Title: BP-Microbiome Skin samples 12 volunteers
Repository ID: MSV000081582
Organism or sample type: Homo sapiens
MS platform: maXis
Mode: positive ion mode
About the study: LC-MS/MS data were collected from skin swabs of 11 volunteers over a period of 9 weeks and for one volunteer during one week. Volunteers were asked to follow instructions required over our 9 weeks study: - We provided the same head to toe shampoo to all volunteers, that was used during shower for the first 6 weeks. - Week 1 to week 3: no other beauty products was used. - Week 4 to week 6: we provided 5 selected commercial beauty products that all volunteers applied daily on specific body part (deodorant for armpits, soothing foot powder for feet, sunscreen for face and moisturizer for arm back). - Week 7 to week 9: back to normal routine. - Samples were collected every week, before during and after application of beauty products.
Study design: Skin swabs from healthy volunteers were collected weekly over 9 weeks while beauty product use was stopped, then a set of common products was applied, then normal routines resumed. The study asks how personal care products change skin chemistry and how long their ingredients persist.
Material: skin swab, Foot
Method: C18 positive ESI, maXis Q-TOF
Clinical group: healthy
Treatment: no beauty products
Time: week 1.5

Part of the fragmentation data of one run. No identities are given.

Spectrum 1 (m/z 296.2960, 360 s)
peak 102.969 354; peak 109.104 380; peak 113.055 258; peak 123.162 39; peak 153.153 342; peak 158.959 297
peak 179.196 226; peak 192.923 174; peak 193.157 251; peak 213.098 84; peak 230.051 168; peak 231.210 264
peak 239.201 206; peak 259.209 367; peak 284.148 387; peak 296.298 999

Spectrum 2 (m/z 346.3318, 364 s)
peak 141.085 671; peak 151.116 577; peak 164.080 562; peak 194.935 843; peak 242.923 859; peak 250.892 796
peak 281.911 999; peak 283.067 94; peak 292.309 999; peak 327.188 718

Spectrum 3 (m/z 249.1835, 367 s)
peak 118.006 535; peak 136.077 464; peak 190.067 412; peak 193.129 403; peak 194.988 149; peak 221.191 430
peak 233.206 342; peak 249.185 999

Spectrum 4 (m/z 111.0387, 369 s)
peak 88.022 618; peak 98.511 999; peak 99.533 242; peak 107.521 290

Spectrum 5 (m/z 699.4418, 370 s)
peak 121.103 86; peak 144.066 90; peak 155.143 98; peak 163.112 103; peak 165.126 95; peak 178.101 98
peak 189.093 106; peak 251.200 104; peak 257.117 68; peak 271.148 68; peak 275.202 80; peak 279.194 88
peak 288.920 108; peak 295.933 90; peak 303.172 68; peak 319.187 73; peak 333.156 72; peak 344.300 90
peak 351.210 95; peak 357.057 70; peak 385.177 81; peak 393.296 86; peak 438.237 88; peak 479.282 83
peak 483.220 83; peak 511.334 99; peak 513.339 90; peak 515.413 73; peak 540.262 75; peak 556.753 95
peak 559.185 95; peak 606.438 83; peak 637.407 75; peak 661.449 85; peak 663.383 73; peak 699.443 999

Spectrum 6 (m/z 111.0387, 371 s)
peak 88.022 999; peak 97.032 586; peak 99.012 577; peak 100.034 861; peak 101.131 258

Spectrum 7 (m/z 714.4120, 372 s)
peak 153.089 578; peak 163.111 590; peak 169.083 638; peak 177.128 782; peak 195.090 541; peak 210.154 566
peak 215.145 734; peak 217.127 686; peak 228.134 638; peak 248.820 999; peak 263.077 770; peak 296.200 746
peak 345.252 554; peak 373.254 578; peak 434.259 686; peak 435.329 493; peak 458.298 578; peak 465.297 541
peak 484.322 505; peak 485.324 602; peak 494.268 819; peak 507.187 530; peak 512.780 554; peak 523.364 530
peak 525.298 505; peak 531.261 566; peak 545.366 662; peak 555.327 530; peak 607.393 734; peak 635.350 674
peak 657.405 518; peak 663.449 518; peak 679.397 530; peak 699.414 626; peak 699.456 554; peak 711.484 505

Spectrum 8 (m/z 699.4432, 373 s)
peak 138.822 80; peak 139.991 85; peak 182.103 91; peak 227.090 133; peak 233.152 101; peak 261.107 82
peak 262.191 82; peak 271.242 91; peak 274.105 91; peak 287.004 95; peak 309.263 108; peak 359.258 89
peak 371.252 110; peak 381.208 84; peak 411.253 85; peak 413.388 84; peak 441.205 82; peak 448.395 152
peak 453.300 154; peak 455.283 82; peak 488.979 95; peak 511.326 108; peak 513.361 116; peak 547.745 84
peak 555.351 91; peak 657.477 89; peak 679.416 110; peak 682.437 93; peak 683.388 82; peak 695.408 85
peak 695.445 89; peak 696.352 91; peak 697.437 91; peak 697.456 93; peak 697.570 120; peak 699.441 999

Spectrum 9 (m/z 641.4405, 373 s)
peak 96.092 649; peak 121.064 478; peak 123.120 495; peak 135.996 452; peak 137.131 999; peak 161.064 427
peak 172.088 384; peak 184.077 487; peak 203.175 452; peak 219.094 572; peak 229.154 470; peak 239.183 572
peak 257.158 478; peak 278.158 418; peak 278.185 401; peak 282.168 461; peak 295.212 521; peak 296.180 538
peak 301.209 478; peak 311.182 444; peak 318.228 461; peak 335.245 760; peak 391.302 521; peak 417.322 606
peak 448.168 555; peak 451.148 418; peak 458.253 427; peak 497.318 418; peak 605.356 521; peak 605.408 393
peak 621.412 393; peak 624.427 401; peak 624.469 487; peak 637.356 461; peak 639.359 418; peak 641.436 401

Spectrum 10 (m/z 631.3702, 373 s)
peak 95.085 390; peak 133.979 430; peak 171.101 999; peak 179.121 349; peak 189.113 577; peak 216.138 569
peak 221.150 430; peak 227.128 755; peak 241.151 439; peak 245.143 406; peak 255.246 463; peak 287.145 674
peak 297.230 382; peak 301.168 341; peak 315.136 430; peak 328.196 366; peak 329.176 374; peak 336.834 398
peak 353.265 349; peak 380.839 390; peak 397.226 812; peak 415.232 455; peak 416.243 398; peak 433.261 455
peak 443.268 406; peak 493.217 382; peak 513.384 528; peak 514.181 382; peak 545.143 333; peak 549.319 341
peak 575.182 382; peak 577.310 406; peak 577.396 422; peak 598.450 382; peak 611.810 382; peak 613.444 861

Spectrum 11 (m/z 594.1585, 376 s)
peak 127.073 299; peak 163.076 360; peak 189.090 523; peak 193.046 374; peak 228.900 367; peak 230.983 306
peak 232.112 320; peak 235.114 299; peak 239.007 360; peak 239.151 306; peak 240.041 353; peak 247.208 401
peak 251.134 428; peak 294.243 360; peak 309.991 306; peak 311.186 367; peak 311.221 340; peak 365.126 326
peak 371.363 313; peak 377.271 299; peak 383.159 306; peak 385.090 550; peak 402.360 353; peak 403.242 408
peak 414.784 340; peak 435.221 360; peak 443.199 367; peak 457.206 476; peak 464.728 421; peak 495.162 326
peak 512.434 347; peak 523.223 326; peak 533.099 686; peak 564.793 313; peak 577.133 999; peak 594.160 421

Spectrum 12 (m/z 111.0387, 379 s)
peak 91.096 603; peak 99.024 224; peak 99.113 138; peak 107.025 999

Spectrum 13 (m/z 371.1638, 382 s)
peak 139.111 512; peak 163.074 392; peak 163.147 376; peak 173.007 416; peak 206.104 368; peak 210.956 248
peak 217.142 448; peak 222.856 48; peak 237.001 264; peak 246.035 304; peak 268.258 647; peak 290.321 48
peak 293.238 240; peak 317.257 392; peak 338.284 448; peak 341.895 416; peak 369.167 288; peak 371.162 999

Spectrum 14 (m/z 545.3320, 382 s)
peak 128.958 546; peak 142.935 427; peak 143.104 589; peak 157.087 461; peak 168.116 546; peak 175.092 376
peak 186.114 435; peak 189.114 555; peak 213.111 743; peak 221.141 683; peak 258.116 367; peak 259.155 452
peak 291.222 367; peak 292.204 376; peak 317.208 427; peak 325.238 444; peak 326.240 367; peak 331.232 444
peak 333.221 538; peak 343.231 444; peak 357.237 418; peak 358.200 418; peak 365.135 538; peak 383.202 512
peak 401.223 999; peak 402.233 504; peak 409.256 384; peak 413.013 393; peak 435.325 376; peak 442.852 427
peak 465.388 452; peak 468.382 487; peak 513.319 435; peak 541.015 615; peak 542.251 461; peak 543.330 401

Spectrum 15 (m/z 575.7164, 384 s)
peak 89.060 999; peak 131.084 340; peak 133.083 448; peak 171.095 403; peak 177.121 403; peak 183.107 327
peak 191.099 327; peak 193.117 282; peak 201.140 378; peak 203.099 295; peak 215.262 352; peak 241.203 423
peak 245.041 397; peak 287.078 359; peak 293.101 295; peak 301.154 391; peak 324.192 288; peak 371.157 256
peak 372.176 269; peak 383.210 544; peak 386.231 269; peak 418.969 301; peak 439.182 256; peak 447.828 250
peak 452.231 416; peak 455.326 250; peak 455.360 295; peak 457.369 340; peak 485.259 301; peak 501.339 301
peak 513.789 423; peak 538.351 307; peak 540.364 282; peak 547.169 352; peak 558.424 263; peak 559.342 320

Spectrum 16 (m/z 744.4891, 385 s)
peak 90.976 419; peak 97.069 520; peak 134.091 385; peak 143.952 419; peak 149.094 439; peak 154.095 432
peak 171.098 432; peak 173.083 452; peak 175.034 331; peak 175.097 324; peak 177.110 688; peak 187.059 351
peak 187.135 432; peak 203.124 398; peak 223.171 419; peak 226.947 351; peak 233.079 398; peak 247.206 999
peak 251.163 419; peak 294.898 459; peak 300.189 405; peak 301.289 378; peak 311.175 391; peak 330.751 486
peak 339.741 364; peak 357.253 398; peak 405.797 506; peak 419.246 378; peak 441.243 493; peak 481.352 364
peak 487.004 364; peak 554.836 439; peak 735.971 601; peak 736.426 425; peak 736.998 486; peak 744.490 932

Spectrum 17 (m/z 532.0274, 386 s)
peak 97.059 565; peak 121.064 539; peak 121.114 487; peak 125.093 999; peak 127.149 443; peak 129.091 521
peak 133.090 408; peak 147.120 434; peak 148.084 539; peak 188.104 547; peak 203.136 495; peak 206.110 591
peak 207.136 443; peak 219.112 608; peak 221.139 634; peak 245.142 400; peak 247.218 513; peak 248.213 478
peak 261.188 556; peak 267.153 417; peak 273.194 521; peak 309.190 487; peak 317.173 434; peak 327.203 452
peak 329.191 400; peak 329.238 452; peak 335.129 469; peak 343.272 669; peak 344.223 469; peak 353.214 434
peak 393.884 556; peak 425.185 460; peak 437.156 617; peak 444.175 391; peak 481.819 408; peak 482.360 408

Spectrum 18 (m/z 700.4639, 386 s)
peak 89.060 187; peak 114.066 200; peak 115.040 179; peak 124.081 166; peak 134.090 136; peak 147.083 174
peak 153.060 146; peak 153.097 133; peak 155.098 169; peak 165.098 192; peak 177.117 154; peak 185.117 172
peak 190.133 149; peak 211.129 146; peak 221.135 166; peak 227.138 133; peak 269.151 133; peak 295.697 136
peak 307.152 133; peak 311.210 164; peak 315.204 141; peak 337.258 166; peak 339.184 169; peak 344.226 141
peak 412.266 151; peak 490.251 174; peak 495.242 136; peak 499.285 154; peak 563.349 141; peak 631.358 138
peak 665.454 184; peak 687.886 141; peak 692.455 290; peak 694.943 136; peak 698.464 174; peak 700.462 999

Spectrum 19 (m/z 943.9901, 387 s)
peak 255.100 242; peak 257.149 438; peak 268.943 206; peak 311.253 319; peak 319.187 304; peak 335.868 335
peak 351.177 232; peak 354.231 293; peak 371.174 299; peak 405.089 263; peak 434.177 201; peak 439.237 237
peak 452.070 360; peak 466.804 314; peak 505.327 206; peak 515.282 201; peak 518.098 232; peak 527.306 247
peak 537.369 227; peak 546.272 211; peak 551.330 268; peak 643.313 216; peak 684.387 242; peak 718.225 232
peak 721.388 237; peak 734.846 350; peak 769.355 268; peak 797.346 293; peak 798.632 237; peak 868.496 309
peak 876.399 288; peak 881.432 242; peak 887.368 242; peak 905.977 211; peak 931.950 227; peak 943.996 999

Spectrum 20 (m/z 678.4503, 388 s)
peak 87.041 369; peak 89.060 312; peak 133.084 525; peak 135.047 300; peak 155.100 381; peak 157.087 352
peak 159.117 421; peak 177.112 335; peak 192.125 352; peak 209.123 318; peak 223.132 612; peak 243.121 312
peak 247.209 323; peak 248.206 393; peak 248.228 427; peak 254.142 352; peak 257.107 433; peak 291.232 352
peak 369.244 300; peak 418.790 358; peak 440.813 404; peak 446.264 341; peak 511.336 300; peak 525.121 300
peak 531.298 341; peak 541.344 300; peak 557.406 300; peak 561.368 312; peak 606.859 300; peak 607.417 346
peak 641.443 381; peak 645.457 323; peak 670.200 369; peak 670.937 329; peak 676.235 398; peak 678.447 999

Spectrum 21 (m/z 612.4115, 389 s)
peak 87.041 240; peak 89.059 537; peak 102.067 314; peak 125.058 259; peak 133.084 240; peak 134.088 282
peak 140.069 296; peak 155.095 365; peak 177.119 282; peak 179.113 301; peak 188.101 278; peak 220.987 268
peak 221.141 296; peak 227.132 245; peak 291.228 282; peak 314.942 296; peak 317.699 319; peak 338.182 282
peak 352.791 310; peak 352.825 328; peak 358.151 268; peak 474.983 282; peak 503.928 333; peak 531.388 597
peak 532.311 278; peak 532.384 347; peak 541.320 379; peak 541.825 273; peak 566.112 268; peak 603.899 643
peak 604.395 476; peak 604.910 439; peak 606.370 430; peak 606.864 314; peak 607.388 245; peak 612.409 999

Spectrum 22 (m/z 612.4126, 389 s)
peak 85.099 237; peak 89.060 310; peak 90.980 250; peak 119.047 258; peak 133.088 319; peak 140.069 293
peak 155.120 267; peak 165.085 271; peak 177.152 245; peak 193.121 228; peak 207.104 220; peak 221.135 263
peak 227.202 245; peak 243.146 289; peak 247.208 263; peak 291.195 215; peak 311.217 233; peak 317.247 233
peak 326.207 228; peak 330.176 215; peak 337.265 280; peak 377.232 271; peak 383.751 280; peak 392.685 293
peak 408.846 215; peak 426.317 250; peak 458.794 276; peak 531.376 443; peak 532.381 461; peak 535.140 228
peak 541.336 215; peak 603.895 284; peak 604.391 737; peak 606.281 241; peak 606.382 233; peak 612.413 999

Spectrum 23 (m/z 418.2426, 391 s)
peak 95.025 224; peak 95.044 182; peak 157.125 207; peak 159.030 240; peak 169.014 415; peak 171.140 220
peak 176.077 207; peak 187.026 725; peak 189.027 153; peak 197.005 187; peak 201.143 158; peak 215.020 282
peak 216.919 187; peak 225.078 236; peak 233.030 216; peak 249.109 265; peak 253.154 207; peak 261.120 153
peak 270.212 195; peak 271.082 999; peak 272.085 377; peak 272.885 286; peak 288.943 236; peak 292.220 195
peak 299.149 203; peak 312.235 153; peak 327.161 290; peak 345.152 332; peak 348.982 178; peak 383.295 195
peak 385.251 191; peak 390.046 182; peak 400.293 199; peak 401.218 357; peak 401.953 240; peak 402.217 187

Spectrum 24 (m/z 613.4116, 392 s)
peak 121.097 404; peak 123.080 493; peak 155.096 493; peak 159.077 363; peak 163.117 383; peak 201.165 363
peak 214.042 438; peak 223.159 383; peak 227.195 445; peak 229.126 383; peak 253.199 370; peak 276.146 404
peak 289.211 397; peak 299.205 410; peak 337.086 438; peak 345.951 438; peak 347.246 363; peak 361.280 404
peak 364.181 363; peak 371.279 493; peak 423.322 376; peak 425.304 493; peak 433.270 376; peak 469.256 383
peak 470.229 376; peak 477.178 390; peak 531.380 637; peak 531.413 431; peak 541.344 404; peak 571.308 356
peak 574.467 561; peak 577.388 465; peak 592.818 363; peak 595.397 999; peak 598.392 370; peak 613.403 876

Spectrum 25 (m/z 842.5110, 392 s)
peak 107.084 160; peak 123.078 224; peak 127.040 189; peak 145.051 189; peak 149.092 157; peak 165.129 336
peak 171.103 183; peak 172.111 179; peak 175.010 176; peak 208.173 154; peak 227.127 999; peak 245.140 423
peak 245.199 192; peak 279.124 179; peak 292.156 163; peak 313.268 698; peak 320.221 166; peak 334.216 221
peak 339.184 160; peak 351.258 199; peak 399.252 170; peak 451.313 211; peak 483.368 346; peak 484.372 320
peak 485.376 218; peak 501.377 397; peak 524.019 221; peak 576.151 230; peak 603.456 179; peak 635.245 208
peak 664.428 176; peak 743.363 166; peak 754.358 183; peak 774.917 227; peak 825.540 179; peak 839.017 253

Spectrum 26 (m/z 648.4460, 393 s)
peak 105.072 344; peak 146.092 310; peak 147.086 358; peak 165.095 344; peak 177.113 371; peak 188.148 398
peak 203.176 310; peak 209.129 419; peak 215.146 358; peak 229.160 391; peak 237.165 338; peak 255.183 412
peak 258.154 338; peak 261.226 364; peak 293.203 358; peak 325.203 371; peak 327.224 378; peak 336.874 385
peak 345.230 310; peak 353.254 547; peak 369.259 338; peak 371.179 331; peak 404.828 398; peak 407.293 999
peak 426.297 358; peak 443.254 405; peak 445.307 331; peak 452.133 317; peak 501.820 338; peak 579.419 338
peak 595.395 864; peak 596.401 459; peak 603.329 580; peak 618.788 358; peak 644.498 324; peak 646.387 338

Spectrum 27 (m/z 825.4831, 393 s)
peak 171.134 525; peak 185.114 396; peak 207.161 482; peak 227.129 999; peak 245.137 413; peak 245.162 525
peak 249.992 465; peak 262.178 474; peak 283.261 508; peak 284.268 517; peak 298.170 396; peak 313.272 474
peak 333.174 482; peak 339.895 448; peak 364.207 474; peak 373.273 431; peak 409.188 525; peak 433.282 560
peak 440.337 413; peak 474.775 439; peak 483.366 801; peak 501.383 551; peak 504.928 698; peak 509.298 474
peak 513.359 396; peak 575.111 431; peak 604.227 457; peak 632.712 422; peak 739.504 422; peak 744.475 396
peak 770.325 568; peak 774.513 405; peak 796.924 534; peak 798.423 422; peak 807.453 525; peak 823.365 525

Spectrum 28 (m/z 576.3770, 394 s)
peak 125.098 293; peak 127.116 361; peak 140.077 310; peak 151.108 497; peak 157.085 367; peak 159.117 310
peak 170.194 282; peak 189.114 316; peak 189.121 457; peak 203.181 260; peak 219.141 316; peak 231.116 350
peak 233.061 254; peak 235.099 265; peak 239.185 277; peak 240.161 322; peak 241.210 372; peak 242.152 350
peak 353.225 344; peak 371.238 999; peak 373.247 350; peak 397.220 277; peak 414.942 299; peak 416.229 322
peak 439.299 277; peak 472.854 316; peak 475.157 299; peak 481.333 344; peak 483.346 948; peak 499.335 361
peak 519.379 260; peak 520.653 316; peak 537.373 322; peak 539.385 271; peak 541.332 514; peak 542.343 356

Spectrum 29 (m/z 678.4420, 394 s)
peak 123.122 482; peak 133.088 407; peak 147.122 517; peak 149.094 365; peak 155.098 489; peak 179.172 386
peak 181.058 427; peak 184.145 427; peak 187.143 365; peak 189.134 999; peak 189.169 407; peak 200.154 400
peak 227.126 358; peak 229.120 338; peak 255.237 544; peak 258.148 462; peak 261.140 393; peak 277.178 462
peak 283.260 351; peak 348.188 455; peak 350.890 338; peak 437.331 365; peak 455.271 510; peak 469.355 351
peak 489.912 365; peak 534.350 427; peak 536.323 372; peak 568.337 462; peak 569.338 365; peak 571.337 358
peak 622.756 351; peak 632.317 372; peak 659.421 407; peak 670.437 379; peak 673.390 413; peak 675.443 372

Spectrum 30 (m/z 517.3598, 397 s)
peak 141.868 376; peak 165.093 553; peak 173.112 276; peak 177.089 269; peak 191.104 453; peak 209.123 333
peak 245.144 418; peak 265.926 269; peak 267.023 269; peak 267.169 418; peak 269.155 333; peak 270.006 397
peak 293.146 241; peak 301.251 255; peak 324.347 545; peak 327.251 425; peak 340.115 411; peak 346.302 298
peak 388.211 354; peak 392.363 248; peak 417.900 460; peak 425.345 283; peak 449.372 999; peak 450.368 843
peak 451.375 305; peak 456.829 283; peak 479.282 390; peak 481.360 283; peak 482.356 241; peak 483.334 255
peak 490.793 418; peak 495.291 319; peak 497.348 262; peak 497.394 411; peak 506.377 248; peak 515.251 333

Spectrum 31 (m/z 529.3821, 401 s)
peak 89.058 561; peak 102.069 459; peak 123.116 356; peak 124.084 397; peak 133.088 753; peak 135.119 349
peak 175.147 370; peak 177.105 445; peak 181.093 520; peak 189.161 363; peak 191.044 500; peak 194.938 404
peak 222.139 431; peak 241.139 383; peak 243.140 390; peak 261.127 383; peak 283.184 438; peak 303.144 438
peak 311.224 410; peak 333.214 376; peak 335.762 431; peak 359.213 363; peak 375.203 383; peak 385.177 397
peak 436.780 424; peak 494.203 445; peak 506.028 383; peak 509.325 356; peak 512.349 417; peak 519.732 452
peak 520.861 999; peak 521.379 698; peak 522.846 370; peak 523.332 417; peak 526.256 356; peak 526.443 486

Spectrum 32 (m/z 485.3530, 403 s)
peak 87.045 563; peak 89.058 732; peak 91.067 408; peak 102.065 485; peak 127.147 450; peak 131.074 394
peak 133.089 774; peak 141.160 401; peak 151.111 450; peak 169.192 408; peak 234.081 422; peak 250.190 401
peak 291.735 528; peak 294.716 591; peak 331.213 422; peak 350.934 380; peak 358.275 605; peak 382.762 422
peak 384.296 598; peak 384.896 471; peak 385.220 436; peak 391.268 380; peak 392.745 436; peak 393.262 422
peak 395.218 415; peak 396.250 514; peak 440.262 415; peak 449.221 373; peak 476.841 999; peak 477.339 682
peak 477.841 711; peak 478.351 408; peak 479.320 584; peak 483.373 612; peak 483.430 373; peak 485.360 514

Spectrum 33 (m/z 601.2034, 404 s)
peak 128.079 209; peak 131.073 198; peak 133.086 283; peak 134.094 313; peak 140.064 235; peak 151.113 201
peak 163.073 209; peak 164.075 291; peak 177.113 175; peak 189.112 220; peak 191.107 186; peak 212.141 261
peak 219.212 171; peak 231.065 216; peak 233.076 291; peak 233.133 239; peak 249.144 175; peak 252.175 186
peak 265.161 171; peak 294.983 201; peak 301.151 224; peak 311.297 171; peak 321.171 209; peak 364.788 239
peak 367.214 201; peak 371.225 212; peak 374.742 198; peak 387.295 242; peak 399.200 171; peak 414.072 265
peak 415.253 183; peak 469.066 212; peak 475.299 235; peak 567.361 209; peak 587.279 186; peak 601.210 999

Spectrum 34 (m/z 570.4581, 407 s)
peak 78.060 123; peak 98.070 195; peak 118.092 139; peak 133.083 258; peak 143.109 210; peak 155.071 136
peak 157.085 165; peak 161.119 186; peak 163.114 128; peak 175.079 112; peak 177.105 141; peak 181.084 179
peak 208.135 200; peak 217.136 141; peak 234.042 144; peak 257.088 117; peak 298.125 115; peak 309.197 133
peak 345.052 130; peak 371.225 128; peak 415.882 144; peak 442.776 155; peak 453.791 144; peak 456.306 115
peak 469.096 128; peak 487.349 139; peak 490.241 157; peak 505.357 120; peak 511.390 115; peak 514.122 112
peak 530.977 160; peak 539.342 120; peak 552.365 136; peak 553.347 136; peak 553.426 277; peak 570.455 999

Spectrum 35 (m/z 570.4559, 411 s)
peak 85.099 149; peak 127.150 182; peak 133.085 595; peak 143.073 140; peak 153.094 143; peak 161.117 149
peak 177.109 179; peak 179.132 179; peak 199.098 128; peak 213.161 149; peak 219.138 179; peak 221.129 134
peak 226.952 131; peak 228.128 188; peak 239.148 231; peak 246.861 155; peak 265.168 161; peak 305.023 149
peak 331.079 137; peak 333.257 134; peak 371.233 222; peak 383.244 182; peak 385.181 146; peak 393.209 131
peak 417.217 140; peak 427.097 188; peak 465.302 131; peak 513.141 140; peak 517.432 164; peak 537.345 134
peak 553.431 659; peak 554.434 276; peak 555.436 203; peak 555.477 210; peak 567.408 176; peak 570.462 999

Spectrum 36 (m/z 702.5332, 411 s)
peak 89.060 308; peak 90.065 740; peak 124.079 265; peak 133.085 278; peak 141.092 450; peak 163.147 376
peak 164.073 259; peak 177.113 376; peak 178.122 450; peak 203.155 284; peak 227.120 253; peak 275.182 253
peak 309.211 296; peak 311.292 271; peak 346.002 271; peak 360.891 321; peak 426.337 308; peak 453.330 376
peak 459.271 376; peak 461.749 333; peak 485.298 370; peak 515.273 302; peak 552.286 271; peak 579.280 271
peak 591.332 290; peak 593.205 259; peak 647.433 358; peak 649.453 327; peak 668.497 253; peak 669.428 327
peak 681.373 314; peak 683.507 314; peak 686.530 308; peak 691.963 265; peak 699.587 265; peak 702.540 999

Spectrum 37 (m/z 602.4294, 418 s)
peak 89.060 712; peak 117.087 434; peak 133.090 417; peak 137.099 452; peak 144.076 617; peak 155.096 956
peak 161.059 408; peak 177.115 808; peak 184.145 426; peak 188.107 426; peak 207.099 408; peak 213.098 487
peak 219.139 565; peak 221.136 695; peak 232.136 547; peak 250.942 408; peak 251.087 417; peak 263.169 573
peak 264.181 573; peak 269.148 443; peak 271.967 582; peak 296.015 443; peak 319.222 417; peak 320.758 504
peak 331.170 530; peak 363.241 530; peak 365.784 599; peak 367.893 434; peak 421.374 582; peak 431.385 417
peak 439.262 495; peak 519.243 495; peak 593.919 487; peak 594.906 547; peak 596.386 504; peak 602.431 999

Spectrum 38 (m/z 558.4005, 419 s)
peak 89.056 239; peak 90.061 243; peak 111.071 298; peak 113.138 264; peak 117.092 256; peak 133.087 798
peak 140.076 239; peak 167.099 227; peak 185.131 227; peak 188.102 332; peak 193.157 285; peak 201.171 302
peak 218.113 264; peak 219.120 222; peak 221.150 235; peak 241.126 227; peak 259.069 273; peak 279.216 256
peak 283.171 256; peak 296.190 264; peak 298.171 227; peak 309.690 269; peak 315.293 323; peak 323.216 231
peak 334.860 256; peak 354.260 222; peak 390.266 222; peak 436.234 235; peak 450.280 256; peak 478.856 227
peak 491.383 248; peak 549.890 999; peak 550.391 369; peak 550.891 424; peak 552.365 437; peak 558.399 907

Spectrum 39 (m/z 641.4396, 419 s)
peak 89.058 475; peak 89.071 565; peak 95.087 418; peak 137.139 999; peak 164.927 540; peak 165.093 631
peak 169.104 369; peak 177.120 647; peak 203.144 475; peak 219.100 565; peak 221.141 540; peak 231.144 369
peak 242.162 401; peak 243.149 401; peak 245.159 401; peak 260.164 459; peak 270.840 532; peak 308.900 385
peak 312.291 369; peak 331.293 369; peak 332.826 369; peak 345.189 532; peak 345.282 426; peak 352.937 410
peak 393.268 450; peak 410.226 377; peak 436.379 393; peak 441.268 410; peak 457.195 401; peak 458.492 532
peak 469.820 442; peak 487.118 516; peak 498.335 418; peak 560.408 410; peak 562.721 450; peak 581.038 442

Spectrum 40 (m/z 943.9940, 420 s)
peak 165.090 379; peak 167.109 646; peak 180.987 491; peak 188.112 603; peak 201.171 422; peak 232.181 551
peak 233.118 370; peak 238.157 542; peak 273.207 456; peak 293.214 396; peak 311.295 534; peak 317.123 413
peak 355.211 413; peak 361.201 448; peak 373.254 491; peak 406.811 551; peak 435.283 379; peak 442.869 388
peak 445.232 396; peak 447.243 448; peak 456.222 568; peak 456.867 431; peak 488.285 448; peak 520.907 594
peak 638.130 508; peak 654.194 456; peak 664.244 818; peak 705.363 362; peak 761.314 482; peak 817.762 439
peak 866.827 448; peak 878.490 413; peak 884.208 379; peak 885.148 500; peak 940.435 431; peak 943.985 999
